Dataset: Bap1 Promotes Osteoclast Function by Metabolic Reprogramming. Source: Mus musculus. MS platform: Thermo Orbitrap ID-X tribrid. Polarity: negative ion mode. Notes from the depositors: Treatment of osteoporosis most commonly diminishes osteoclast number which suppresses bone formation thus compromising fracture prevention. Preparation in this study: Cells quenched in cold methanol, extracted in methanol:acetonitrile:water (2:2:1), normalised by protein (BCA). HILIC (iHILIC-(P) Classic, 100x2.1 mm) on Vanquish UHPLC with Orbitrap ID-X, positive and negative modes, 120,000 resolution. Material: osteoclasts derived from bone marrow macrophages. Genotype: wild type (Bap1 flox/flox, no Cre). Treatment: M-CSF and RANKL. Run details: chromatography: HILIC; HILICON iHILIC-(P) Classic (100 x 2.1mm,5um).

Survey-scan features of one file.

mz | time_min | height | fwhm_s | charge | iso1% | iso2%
406.177 | 3.86 | 1.6e4 | 10 | 3 | 58 | -
303.062 | 3.86 | 1.2e4 | 10 | - | - | -
524.250 | 3.86 | 1.0e4 | 7 | - | - | -
156.041 | 3.86 | 8.4e3 | 68 | - | - | -
407.243 | 3.86 | 7.9e3 | 10 | - | - | -
201.088 | 3.86 | 2.7e3 | 14 | - | - | -
154.018 | 3.86 | 2.5e3 | 19 | - | - | -
854.394 | 3.89 | 3.3e4 | 9 | 1 | 54 | -
344.182 | 3.89 | 5.1e3 | 7 | - | - | -
142.041 | 3.89 | 3.3e3 | 84 | - | - | -
519.245 | 3.89 | 2.9e3 | 7 | - | - | -
426.692 | 3.92 | 1.9e4 | 9 | 2 | 50 | -
215.033 | 3.92 | 1.2e4 | 17 | - | - | -
199.038 | 3.92 | 6.0e3 | 15 | - | - | -
172.028 | 3.92 | 1.9e3 | 15 | - | - | -
229.049 | 3.94 | 3.5e4 | 14 | 1 | 8 | 46
225.099 | 3.94 | 3.0e4 | 26 | - | - | -
162.982 | 3.94 | 2.0e4 | 31 | - | - | -
524.246 | 3.94 | 1.7e4 | 14 | - | - | -
173.495 | 3.94 | 1.6e4 | 38 | - | - | -
371.266 | 3.94 | 1.1e4 | 20 | - | - | -
294.179 | 3.94 | 1.1e4 | 73 | - | - | -
494.254 | 3.94 | 9.4e3 | 7 | - | - | -
407.025 | 3.94 | 8.9e3 | 12 | - | - | -
303.069 | 3.94 | 8.8e3 | 14 | - | - | -
536.754 | 3.94 | 8.7e3 | 9 | - | - | -
359.157 | 3.94 | 7.6e3 | 17 | - | - | -
345.141 | 3.94 | 7.5e3 | 12 | - | - | -
479.189 | 3.94 | 7.2e3 | 9 | - | - | -
595.144 | 3.94 | 6.0e3 | 10 | - | - | -
217.030 | 3.94 | 4.9e3 | 15 | - | - | -
414.200 | 3.94 | 4.2e3 | 15 | - | - | -
205.075 | 3.94 | 4.0e3 | 9 | - | - | -
160.061 | 3.94 | 4.0e3 | 36 | - | - | -
319.241 | 3.94 | 3.6e3 | 19 | - | - | -
409.240 | 3.94 | 3.0e3 | 12 | - | - | -
176.961 | 3.94 | 2.9e3 | 15 | - | - | -
409.021 | 3.94 | 2.8e3 | 20 | - | - | -
330.919 | 3.97 | 2.7e4 | 15 | 1 | 29 | 44
523.241 | 3.97 | 2.1e4 | 7 | - | - | -
134.865 | 3.97 | 1.9e4 | 73 | - | - | -
304.063 | 3.97 | 1.8e4 | 15 | 1 | 21 | -
566.211 | 3.97 | 1.6e4 | 7 | - | - | -
360.123 | 3.97 | 1.5e4 | 7 | - | - | -
369.177 | 3.97 | 1.4e4 | 10 | - | - | -
267.099 | 3.97 | 1.3e4 | 9 | - | - | -
407.243 | 3.97 | 1.1e4 | 12 | - | - | -
136.863 | 3.97 | 8.8e3 | 68 | - | - | -
329.922 | 3.97 | 7.5e3 | 14 | - | - | -
435.250 | 3.97 | 7.0e3 | 27 | - | - | -
258.110 | 3.97 | 6.9e3 | 17 | - | - | -
261.117 | 3.97 | 6.5e3 | 7 | - | - | -
167.067 | 3.97 | 5.7e3 | 26 | - | - | -
427.220 | 3.97 | 5.3e3 | 15 | - | - | -
286.912 | 3.97 | 5.0e3 | 17 | - | - | -
248.973 | 3.97 | 5.0e3 | 73 | - | - | -
331.150 | 3.97 | 4.1e3 | 17 | - | - | -
110.899 | 3.97 | 3.9e3 | 15 | - | - | -
297.045 | 3.97 | 3.7e3 | 7 | - | - | -
293.070 | 3.97 | 3.0e3 | 22 | - | - | -
175.061 | 3.97 | 2.5e3 | 15 | - | - | -
511.740 | 3.97 | 2.5e3 | 7 | - | - | -
278.091 | 4.00 | 3.4e4 | 10 | 1 | 8 | 37
198.954 | 4.00 | 3.0e4 | 15 | - | - | -
196.065 | 4.00 | 2.6e4 | 22 | - | - | -
387.188 | 4.00 | 2.1e4 | 7 | - | - | -
276.932 | 4.00 | 2.0e4 | 12 | - | - | -
649.302 | 4.00 | 1.8e4 | 7 | - | - | -
312.908 | 4.00 | 1.7e4 | 14 | - | - | -
140.976 | 4.00 | 1.3e4 | 14 | - | - | -
197.958 | 4.00 | 8.7e3 | 15 | - | - | -
152.996 | 4.00 | 6.9e3 | 12 | - | - | -
291.210 | 4.00 | 6.7e3 | 26 | - | - | -
174.964 | 4.00 | 6.0e3 | 36 | - | - | -
324.120 | 4.00 | 5.8e3 | 7 | - | - | -
408.178 | 4.00 | 4.3e3 | 7 | - | - | -
199.954 | 4.00 | 3.9e3 | 15 | - | - | -
311.912 | 4.00 | 3.9e3 | 17 | - | - | -
531.242 | 4.00 | 3.6e3 | 10 | - | - | -
251.945 | 4.00 | 3.1e3 | 17 | - | - | -
300.187 | 4.00 | 3.1e3 | 7 | - | - | -
246.057 | 4.03 | 3.3e4 | 75 | - | - | -
350.109 | 4.03 | 3.0e4 | 9 | - | - | -
256.094 | 4.03 | 2.7e4 | 9 | - | - | -
162.982 | 4.03 | 2.5e4 | 19 | - | - | -
356.182 | 4.03 | 1.9e4 | 9 | 1 | 20 | -
252.942 | 4.03 | 1.8e4 | 14 | - | - | -
400.184 | 4.03 | 1.5e4 | 12 | - | - | -
248.054 | 4.03 | 1.4e4 | 24 | - | - | -
182.057 | 4.03 | 1.4e4 | 9 | - | - | -
422.193 | 4.03 | 1.1e4 | 7 | - | - | -
314.905 | 4.03 | 9.2e3 | 12 | - | - | -
501.231 | 4.03 | 8.8e3 | 9 | - | - | -
430.194 | 4.03 | 8.5e3 | 15 | - | - | -
582.252 | 4.03 | 8.0e3 | 15 | - | - | -
164.012 | 4.03 | 7.7e3 | 27 | - | - | -
444.210 | 4.03 | 7.0e3 | 10 | - | - | -
254.939 | 4.03 | 6.3e3 | 12 | - | - | -
429.210 | 4.03 | 4.9e3 | 17 | - | - | -
108.902 | 4.03 | 4.5e3 | 63 | - | - | -
123.949 | 4.03 | 4.4e3 | 9 | - | - | -
326.072 | 4.03 | 4.2e3 | 7 | - | - | -
386.086 | 4.03 | 4.1e3 | 12 | - | - | -
98.974 | 4.03 | 4.0e3 | 35 | - | - | -
486.257 | 4.03 | 3.7e3 | 9 | - | - | -
549.317 | 4.03 | 3.6e3 | 9 | - | - | -
229.108 | 4.03 | 3.5e3 | 10 | - | - | -
277.932 | 4.03 | 2.7e3 | 12 | - | - | -
294.109 | 4.06 | 3.3e4 | 10 | 1 | 15 | -
93.009 | 4.06 | 3.0e4 | 15 | - | - | -
211.049 | 4.06 | 2.9e4 | 9 | - | - | -
358.173 | 4.06 | 1.9e4 | 9 | - | - | -
343.068 | 4.06 | 1.8e4 | 7 | - | - | -
222.098 | 4.06 | 1.7e4 | 16 | - | - | -
255.110 | 4.06 | 1.2e4 | 9 | - | - | -
70.946 | 4.06 | 1.1e4 | 17 | - | - | -
213.046 | 4.06 | 9.5e3 | 7 | - | - | -
360.033 | 4.06 | 9.2e3 | 7 | - | - | -
395.157 | 4.06 | 8.9e3 | 10 | - | - | -
330.086 | 4.06 | 8.7e3 | 9 | - | - | -
320.092 | 4.06 | 7.2e3 | 9 | - | - | -
447.209 | 4.06 | 5.5e3 | 9 | - | - | -
193.979 | 4.06 | 5.5e3 | 14 | - | - | -
416.178 | 4.06 | 5.2e3 | 12 | - | - | -
217.108 | 4.06 | 5.1e3 | 17 | - | - | -
144.970 | 4.06 | 4.8e3 | 14 | - | - | -
197.973 | 4.06 | 3.7e3 | 9 | - | - | -
379.139 | 4.06 | 3.6e3 | 7 | - | - | -
475.217 | 4.06 | 2.9e3 | 16 | - | - | -
233.078 | 4.09 | 2.6e4 | 9 | - | - | -
132.030 | 4.09 | 1.9e4 | 5 | - | - | -
331.126 | 4.09 | 1.8e4 | 7 | - | - | -
208.029 | 4.09 | 1.8e4 | 7 | - | - | -
142.973 | 4.09 | 1.6e4 | 15 | - | - | -
356.157 | 4.09 | 1.1e4 | 9 | - | - | -
343.162 | 4.09 | 8.8e3 | 10 | - | - | -
89.970 | 4.09 | 5.6e3 | 12 | - | - | -
156.067 | 4.09 | 3.3e3 | 78 | - | - | -
134.036 | 4.09 | 2.6e3 | 38 | - | - | -
330.167 | 4.12 | 3.9e4 | 10 | 1 | 15 | -
272.125 | 4.12 | 3.0e4 | 7 | - | - | -
500.309 | 4.12 | 2.2e4 | 9 | - | - | -
274.105 | 4.12 | 2.0e4 | 9 | - | - | -
276.120 | 4.12 | 1.8e4 | 14 | - | - | -
329.146 | 4.12 | 1.7e4 | 12 | - | - | -
587.268 | 4.12 | 1.5e4 | 7 | - | - | -
317.146 | 4.12 | 1.4e4 | 10 | - | - | -
347.157 | 4.12 | 1.1e4 | 9 | - | - | -
358.161 | 4.12 | 1.1e4 | 7 | - | - | -
214.028 | 4.12 | 7.5e3 | 21 | - | - | -
299.136 | 4.12 | 7.4e3 | 10 | - | - | -
354.130 | 4.12 | 7.2e3 | 10 | - | - | -
494.275 | 4.12 | 6.1e3 | 12 | - | - | -
87.973 | 4.12 | 5.9e3 | 14 | - | - | -
470.226 | 4.12 | 5.8e3 | 17 | - | - | -
282.056 | 4.12 | 5.5e3 | 7 | - | - | -
486.220 | 4.12 | 4.4e3 | 9 | - | - | -
158.046 | 4.12 | 4.3e3 | 21 | - | - | -
308.099 | 4.12 | 4.2e3 | 41 | - | - | -
273.135 | 4.12 | 3.3e3 | 15 | - | - | -
212.023 | 4.14 | 4.0e4 | 5 | - | - | -
202.083 | 4.14 | 3.4e4 | 7 | - | - | -
725.422 | 4.14 | 3.4e4 | 9 | 1 | 22 | -
313.152 | 4.14 | 3.3e4 | 7 | - | - | -
89.024 | 4.14 | 3.3e4 | 17 | - | - | -
374.139 | 4.14 | 3.2e4 | 7 | - | - | -
131.046 | 4.14 | 2.4e4 | 7 | - | - | -
413.204 | 4.14 | 2.2e4 | 9 | - | - | -
239.004 | 4.14 | 2.1e4 | 7 | - | - | -
316.151 | 4.14 | 1.9e4 | 9 | - | - | -
167.013 | 4.14 | 1.9e4 | 19 | - | - | -
163.025 | 4.14 | 1.8e4 | 10 | - | - | -
179.056 | 4.14 | 1.7e4 | 7 | - | - | -
346.162 | 4.14 | 1.5e4 | 16 | - | - | -
362.206 | 4.14 | 1.4e4 | 5 | - | - | -
323.113 | 4.14 | 1.3e4 | 5 | - | - | -
360.177 | 4.14 | 1.3e4 | 14 | - | - | -
162.077 | 4.14 | 1.3e4 | 14 | - | - | -
399.188 | 4.14 | 1.2e4 | 7 | - | - | -
288.778 | 4.14 | 1.2e4 | 24 | - | - | -
401.204 | 4.14 | 1.2e4 | 7 | - | - | -
370.173 | 4.14 | 1.2e4 | 12 | - | - | -
149.045 | 4.14 | 1.2e4 | 7 | - | - | -
273.121 | 4.14 | 1.1e4 | 9 | - | - | -
207.051 | 4.14 | 1.0e4 | 7 | - | - | -
134.866 | 4.14 | 9.0e3 | 64 | - | - | -
282.086 | 4.14 | 7.0e3 | 10 | - | - | -
443.215 | 4.14 | 6.8e3 | 9 | - | - | -
441.211 | 4.14 | 6.5e3 | 5 | - | - | -
393.227 | 4.14 | 6.3e3 | 10 | - | - | -
457.205 | 4.14 | 6.2e3 | 9 | - | - | -
559.271 | 4.14 | 6.1e3 | 9 | - | - | -
236.079 | 4.14 | 6.1e3 | 14 | - | - | -
386.168 | 4.14 | 5.6e3 | 17 | - | - | -
187.061 | 4.14 | 5.5e3 | 10 | - | - | -
157.050 | 4.14 | 5.3e3 | 26 | - | - | -
238.007 | 4.14 | 5.3e3 | 14 | - | - | -
391.235 | 4.14 | 5.3e3 | 19 | - | - | -
404.178 | 4.14 | 5.2e3 | 10 | - | - | -
458.225 | 4.14 | 5.1e3 | 24 | - | - | -
